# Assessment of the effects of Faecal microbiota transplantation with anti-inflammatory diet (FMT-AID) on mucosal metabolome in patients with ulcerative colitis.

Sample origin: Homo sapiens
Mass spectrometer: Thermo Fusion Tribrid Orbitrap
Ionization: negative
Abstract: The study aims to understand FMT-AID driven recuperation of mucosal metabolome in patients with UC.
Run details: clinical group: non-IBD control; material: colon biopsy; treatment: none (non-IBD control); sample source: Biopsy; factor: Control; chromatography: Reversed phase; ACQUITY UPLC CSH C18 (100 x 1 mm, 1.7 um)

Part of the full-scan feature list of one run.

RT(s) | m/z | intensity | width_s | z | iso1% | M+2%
658 | 351.252 | 1.0e5 | 14 | 1 | 19 | -
658 | 617.418 | 9.3e4 | 9 | - | - | -
658 | 431.196 | 8.0e4 | 10 | - | - | -
658 | 249.186 | 6.8e4 | 5 | - | - | -
658 | 558.318 | 6.8e4 | 7 | - | - | -
658 | 428.188 | 6.6e4 | 10 | - | - | -
658 | 673.321 | 5.9e4 | 7 | - | - | -
658 | 419.240 | 5.6e4 | 9 | - | - | -
658 | 146.966 | 5.3e4 | 7 | - | - | -
658 | 365.270 | 5.1e4 | 7 | - | - | -
658 | 587.374 | 4.8e4 | 10 | - | - | -
658 | 577.346 | 3.6e4 | 7 | - | - | -
658 | 404.161 | 3.5e4 | 10 | - | - | -
658 | 319.192 | 3.1e4 | 21 | - | - | -
658 | 433.191 | 2.7e4 | 9 | - | - | -
658 | 130.941 | 2.5e4 | 54 | - | - | -
658 | 537.417 | 2.5e4 | 12 | - | - | -
658 | 590.256 | 2.4e4 | 7 | - | - | -
658 | 412.193 | 2.4e4 | 10 | - | - | -
660 | 688.401 | 2.1e5 | 9 | 1 | 43 | -
660 | 614.347 | 1.4e5 | 7 | 1 | 33 | -
660 | 434.268 | 9.5e4 | 7 | - | - | -
660 | 582.415 | 6.6e4 | 7 | - | - | -
660 | 602.455 | 4.9e4 | 12 | 1 | 40 | -
660 | 586.350 | 3.9e4 | 5 | - | - | -
660 | 339.254 | 1.9e4 | 16 | - | - | -
660 | 602.529 | 1.9e4 | 10 | - | - | -
660 | 593.480 | 1.7e4 | 23 | - | - | -
660 | 103.040 | 1.6e4 | 14 | - | - | -
660 | 260.917 | 1.3e4 | 12 | - | - | -
660 | 523.288 | 1.3e4 | 14 | - | - | -
661 | 554.290 | 1.3e5 | 5 | - | - | -
661 | 520.342 | 2.1e4 | 7 | - | - | -
661 | 598.506 | 1.9e4 | 11 | - | - | -
661 | 389.270 | 1.7e4 | 10 | - | - | -
663 | 480.310 | 3.0e5 | 9 | 1 | 21 | -
663 | 626.278 | 1.7e5 | 9 | 1 | 30 | -
663 | 557.322 | 1.2e5 | 12 | - | - | -
663 | 325.239 | 9.3e4 | 11 | - | - | -
663 | 612.262 | 8.6e4 | 7 | 1 | 29 | -
